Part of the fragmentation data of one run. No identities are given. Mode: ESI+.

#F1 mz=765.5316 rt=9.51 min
#1 133.0867: 21
#2 765.5319: 999

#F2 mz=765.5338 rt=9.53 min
#1 765.5319: 999

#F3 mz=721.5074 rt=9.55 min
#1 721.5069: 999

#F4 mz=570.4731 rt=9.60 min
#1 125.0988: 12
#2 215.1284: 770
#3 216.1317: 114
#4 311.2948: 999
#5 312.2975: 184
#6 313.3001: 24
#7 570.4722: 292

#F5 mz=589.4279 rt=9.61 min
#1 411.3591: 14
#2 589.4279: 999

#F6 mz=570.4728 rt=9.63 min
#1 125.0968: 16
#2 171.1037: 11
#3 215.1284: 909
#4 216.1313: 114
#5 217.1342: 14
#6 311.2943: 999
#7 312.2977: 233
#8 313.3020: 31
#9 570.4705: 316

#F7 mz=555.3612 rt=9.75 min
#1 133.0881: 53
#2 166.0909: 46
#3 177.1141: 40
#4 555.3595: 999

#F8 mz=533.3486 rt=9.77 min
#1 111.1185: 27
#2 133.0861: 41
#3 144.0750: 46
#4 166.0895: 44
#5 177.1150: 54
#6 188.1008: 28
#7 377.2167: 34
#8 525.2874: 29
#9 533.3474: 999

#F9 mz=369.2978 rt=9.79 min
#1 106.0871: 95
#2 283.2616: 36
#3 311.2945: 140
#4 354.3363: 48
#5 369.2978: 999

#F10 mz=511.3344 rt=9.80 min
#1 133.0869: 59
#2 144.0772: 86
#3 177.1136: 57
#4 188.1034: 30
#5 333.1920: 36
#6 377.2143: 45
#7 508.8293: 29
#8 511.3342: 999

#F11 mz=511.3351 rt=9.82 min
#1 133.0862: 109
#2 144.0768: 52
#3 166.0911: 75
#4 177.1118: 43
#5 333.1901: 87
#6 377.2198: 54
#7 511.3326: 999

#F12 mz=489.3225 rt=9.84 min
#1 133.0856: 49
#2 144.0778: 50
#3 166.0917: 59
#4 177.1125: 46
#5 289.1584: 59
#6 333.1913: 54
#7 419.2228: 35
#8 421.2432: 32
#9 429.2796: 40
#10 441.3085: 32
#11 481.2622: 68
#12 486.3078: 32
#13 489.3213: 999

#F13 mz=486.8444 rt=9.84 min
#1 133.0858: 728
#2 144.0798: 789
#3 166.0917: 503
#4 177.1131: 999
#5 289.1643: 454
#6 481.2532: 656

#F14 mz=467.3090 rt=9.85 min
#1 133.0864: 71
#2 143.1084: 41
#3 144.0764: 39
#4 177.1136: 51
#5 289.1567: 81
#6 333.1856: 57
#7 377.2150: 63
#8 437.2280: 97
#9 467.3073: 999

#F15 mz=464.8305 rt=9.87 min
#1 133.0861: 999
#2 144.0780: 550
#3 166.0930: 425
#4 177.1141: 839
#5 289.1563: 333
#6 377.2080: 384
#7 393.2059: 330

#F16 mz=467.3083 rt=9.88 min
#1 133.0860: 92
#2 144.0785: 71
#3 333.1936: 76
#4 467.3078: 999

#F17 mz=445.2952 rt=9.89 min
#1 442.7851: 110
#2 445.2959: 999

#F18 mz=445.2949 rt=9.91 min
#1 442.7883: 136
#2 445.2932: 999

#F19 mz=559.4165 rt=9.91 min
#1 559.4174: 999

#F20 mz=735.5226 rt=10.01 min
#1 735.5220: 999

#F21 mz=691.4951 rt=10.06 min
#1 691.4939: 999

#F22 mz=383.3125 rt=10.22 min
#1 324.3595: 25
#2 338.3715: 52
#3 350.3782: 50
#4 368.3869: 109
#5 383.3125: 999

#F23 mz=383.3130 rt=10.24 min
#1 214.2491: 60
#2 338.3783: 45
#3 368.3870: 113
#4 383.3115: 999

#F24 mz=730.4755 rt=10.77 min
#1 133.0864: 52
#2 144.0769: 53
#3 166.0880: 66
#4 177.1124: 81
#5 188.1063: 39
#6 210.1154: 45
#7 728.5033: 85
#8 730.4773: 999

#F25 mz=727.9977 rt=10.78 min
#1 133.0878: 999
#2 166.0881: 712
#3 177.1127: 585
#4 188.1030: 716
#5 210.1129: 705

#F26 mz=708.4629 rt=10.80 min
#1 133.0880: 52
#2 144.0760: 61
#3 166.0891: 43
#4 177.1120: 42
#5 188.1037: 23
#6 199.0962: 32
#7 221.1393: 31
#8 254.1409: 39
#9 333.1906: 26
#10 377.2102: 23
#11 708.4624: 999

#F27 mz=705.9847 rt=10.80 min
#1 102.0697: 333
#2 133.0874: 679
#3 144.0800: 237
#4 166.0890: 999
#5 188.1047: 295
#6 210.1145: 230
#7 221.1402: 364
#8 303.1455: 203
#9 375.1918: 224
#10 377.2137: 275
#11 421.2384: 192

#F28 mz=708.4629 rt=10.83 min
#1 133.0861: 70
#2 177.1134: 73
#3 377.2224: 52
#4 708.4631: 999

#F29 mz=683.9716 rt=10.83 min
#1 133.0867: 861
#2 144.0772: 653
#3 166.0871: 999
#4 177.1123: 888
#5 188.1015: 585
#6 210.1192: 562
#7 377.2106: 740
#8 421.2415: 653

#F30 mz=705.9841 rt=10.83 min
#1 111.1166: 394
#2 133.0847: 999
#3 144.0761: 413
#4 177.1121: 599
#5 188.0987: 356
#6 199.0913: 356
#7 221.1447: 369
#8 333.1837: 391
#9 421.2362: 400
#10 703.4845: 514

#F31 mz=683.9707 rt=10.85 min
#1 133.0867: 999
#2 144.0763: 726
#3 166.0884: 777
#4 177.1120: 938
#5 188.1007: 554
#6 210.1152: 278
#7 221.1390: 344
#8 265.1631: 284
#9 331.1766: 350
#10 333.1880: 326
#11 377.2135: 429
#12 657.3843: 358

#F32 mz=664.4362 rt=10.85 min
#1 133.0860: 35
#2 144.0764: 43
#3 166.0883: 71
#4 177.1116: 44
#5 188.1050: 28
#6 210.1178: 27
#7 221.1402: 29
#8 232.1306: 41
#9 331.1684: 24
#10 664.4355: 999

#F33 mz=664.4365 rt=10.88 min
#1 131.0681: 16
#2 133.0858: 40
#3 144.0779: 59
#4 166.0894: 51
#5 177.1119: 34
#6 188.1019: 28
#7 221.1390: 22
#8 377.2171: 23
#9 421.2449: 30
#10 661.4658: 21
#11 664.4354: 999

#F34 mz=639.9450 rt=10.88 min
#1 133.0844: 999
#2 144.0780: 601
#3 166.0891: 694
#4 177.1124: 603
#5 188.1035: 406
#6 210.1143: 310
#7 283.1722: 275
#8 377.2064: 280
#9 421.2463: 278
#10 499.3582: 333

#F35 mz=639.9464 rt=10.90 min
#1 133.0865: 999
#2 144.0781: 936
#3 166.0906: 719
#4 177.1138: 859
#5 188.1036: 524
#6 210.1147: 199
#7 221.1393: 335
#8 261.1353: 200
#9 311.2895: 178
#10 333.1858: 522
#11 375.1891: 225
#12 377.2112: 186
#13 378.2199: 212
#14 421.2350: 249
#15 457.3228: 189
#16 465.2615: 250
#17 614.3495: 225

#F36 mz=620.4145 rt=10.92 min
#1 133.0845: 28
#2 144.0793: 38
#3 166.0890: 31
#4 177.1122: 34
#5 188.1036: 30
#6 210.1144: 22
#7 232.1248: 24
#8 333.1909: 24
#9 377.2159: 39
#10 421.2354: 29
#11 441.3170: 20
#12 613.3438: 29
#13 620.4124: 999

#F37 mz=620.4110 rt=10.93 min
#1 133.0855: 23
#2 144.0771: 35
#3 166.0919: 14
#4 177.1113: 57
#5 188.1020: 14
#6 289.1649: 15
#7 377.2184: 47
#8 421.2443: 16
#9 613.3365: 22
#10 620.4111: 999

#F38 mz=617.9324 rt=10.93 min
#1 133.0861: 818
#2 134.0890: 186
#3 144.0762: 429
#4 166.0883: 729
#5 177.1130: 999
#6 188.1026: 401
#7 210.1137: 260
#8 221.1376: 677
#9 333.1872: 322
#10 377.2170: 436
#11 421.2377: 467
#12 485.3391: 195
#13 569.3120: 263
#14 613.3380: 313
#15 615.4440: 865

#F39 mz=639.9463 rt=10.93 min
#1 133.0862: 999
#2 144.0776: 969
#3 166.0876: 761
#4 177.1129: 369
#5 377.2186: 867
#6 421.2373: 363

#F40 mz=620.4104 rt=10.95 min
#1 133.0861: 38
#2 144.0771: 32
#3 166.0922: 47
#4 177.1118: 30
#5 333.1881: 25
#6 377.2108: 39
#7 470.3418: 20
#8 613.3459: 27
#9 620.4106: 999

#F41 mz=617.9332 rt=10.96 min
#1 102.0689: 280
#2 133.0867: 543
#3 144.0758: 999
#4 166.0893: 467
#5 177.1113: 760
#6 188.1021: 439
#7 199.0967: 265
#8 333.1899: 367
#9 377.2131: 324
#10 615.4343: 319

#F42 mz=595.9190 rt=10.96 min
#1 122.0621: 260
#2 133.0879: 999
#3 144.0753: 802
#4 166.0916: 375
#5 177.1109: 916
#6 178.1143: 272
#7 188.1042: 415
#8 221.1374: 246
#9 241.1795: 264
#10 243.1251: 288
#11 289.1696: 288
#12 333.1860: 318
#13 377.2137: 606
#14 421.2454: 421
#15 465.2573: 224
#16 481.2608: 228
#17 499.3542: 338
#18 569.3142: 471

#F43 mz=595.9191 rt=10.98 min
#1 124.0806: 349
#2 133.0874: 712
#3 144.0764: 517
#4 166.0898: 414
#5 177.1113: 999
#6 188.1017: 536
#7 210.1150: 251
#8 215.1279: 289
#9 221.1388: 249
#10 232.1289: 223
#11 333.1869: 253
#12 377.2142: 410
#13 421.2370: 300
#14 441.3195: 349
#15 465.2727: 359

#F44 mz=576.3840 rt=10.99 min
#1 133.0865: 46
#2 144.0775: 47
#3 166.0879: 31
#4 177.1142: 29
#5 333.1855: 43
#6 419.2256: 32
#7 569.3141: 29
#8 576.3839: 999

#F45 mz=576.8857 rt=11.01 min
#1 144.0786: 46
#2 166.0873: 48
#3 177.1123: 40
#4 188.1033: 39
#5 210.1119: 48
#6 377.2108: 43
#7 421.2429: 41
#8 576.8837: 999

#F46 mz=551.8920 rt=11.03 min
#1 124.0794: 299
#2 133.0861: 719
#3 144.0790: 913
#4 166.0889: 233
#5 177.1134: 999
#6 188.1014: 497
#7 221.1380: 362
#8 289.1606: 276
#9 333.1853: 276
#10 377.2157: 372
#11 421.2394: 265
#12 525.2922: 327

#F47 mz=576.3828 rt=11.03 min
#1 133.0874: 80
#2 166.0865: 65
#3 421.2379: 53
#4 576.3837: 999

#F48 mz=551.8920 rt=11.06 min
#1 133.0869: 677
#2 144.0792: 698
#3 166.0908: 519
#4 177.1119: 999
#5 188.1013: 414
#6 221.1411: 283
#7 377.2118: 477
#8 419.2336: 320
#9 421.2357: 359
#10 525.2880: 310

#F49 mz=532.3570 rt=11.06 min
#1 133.0867: 54
#2 144.0787: 65
#3 177.1124: 93
#4 421.2427: 57
#5 525.2801: 41
#6 532.3558: 999

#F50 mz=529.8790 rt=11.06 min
#1 133.0857: 959
#2 144.0765: 948
#3 166.0911: 498
#4 177.1105: 803
#5 188.1016: 654
#6 221.1380: 392
#7 289.1587: 476
#8 331.1671: 450
#9 421.2459: 392
#10 481.2604: 483
#11 525.2884: 999

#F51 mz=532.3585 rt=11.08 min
#1 133.0884: 35
#2 144.0787: 55
#3 177.1105: 47
#4 188.1015: 26
#5 289.1626: 33
#6 333.1905: 38
#7 377.2215: 30
#8 421.2367: 25
#9 525.2971: 37
#10 532.3583: 999

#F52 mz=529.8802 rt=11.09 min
#1 133.0839: 569
#2 144.0783: 598
#3 166.0871: 480
#4 177.1120: 824
#5 178.1149: 414
#6 188.1056: 347
#7 333.1821: 480
#8 377.2140: 999
#9 413.2916: 334
#10 421.2380: 480
#11 525.2831: 627
#12 527.3854: 604

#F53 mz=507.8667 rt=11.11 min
#1 133.0860: 440
#2 144.0763: 385
#3 166.0930: 462
#4 177.1134: 999
#5 333.1873: 774
#6 377.2125: 365
#7 481.2681: 645
#8 482.2567: 303
#9 485.3476: 345

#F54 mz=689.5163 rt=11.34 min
#1 689.5161: 999

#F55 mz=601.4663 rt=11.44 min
#1 601.4652: 999

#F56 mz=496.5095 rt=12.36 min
#1 283.2657: 35
#2 311.2946: 999
#3 312.2989: 292
#4 313.3000: 39
#5 496.5070: 349

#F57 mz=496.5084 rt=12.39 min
#1 311.2949: 999
#2 312.2969: 292
#3 313.3046: 24
#4 496.5095: 341

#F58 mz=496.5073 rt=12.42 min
#1 283.2715: 42
#2 311.2938: 999
#3 312.2946: 232
#4 313.3011: 44
#5 496.5052: 268

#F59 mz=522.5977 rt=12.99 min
#1 311.2962: 366
#2 522.5999: 999

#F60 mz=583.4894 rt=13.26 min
#1 255.2314: 84
#2 283.2582: 53
#3 284.2663: 26
#4 583.4888: 999

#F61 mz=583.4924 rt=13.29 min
#1 255.2345: 32
#2 283.2603: 30
#3 583.4913: 999

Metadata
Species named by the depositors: Homo sapiens
Mass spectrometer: maXis
Preparation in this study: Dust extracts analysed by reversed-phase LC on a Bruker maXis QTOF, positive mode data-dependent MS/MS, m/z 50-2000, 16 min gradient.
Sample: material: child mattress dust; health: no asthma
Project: Mattress Dust
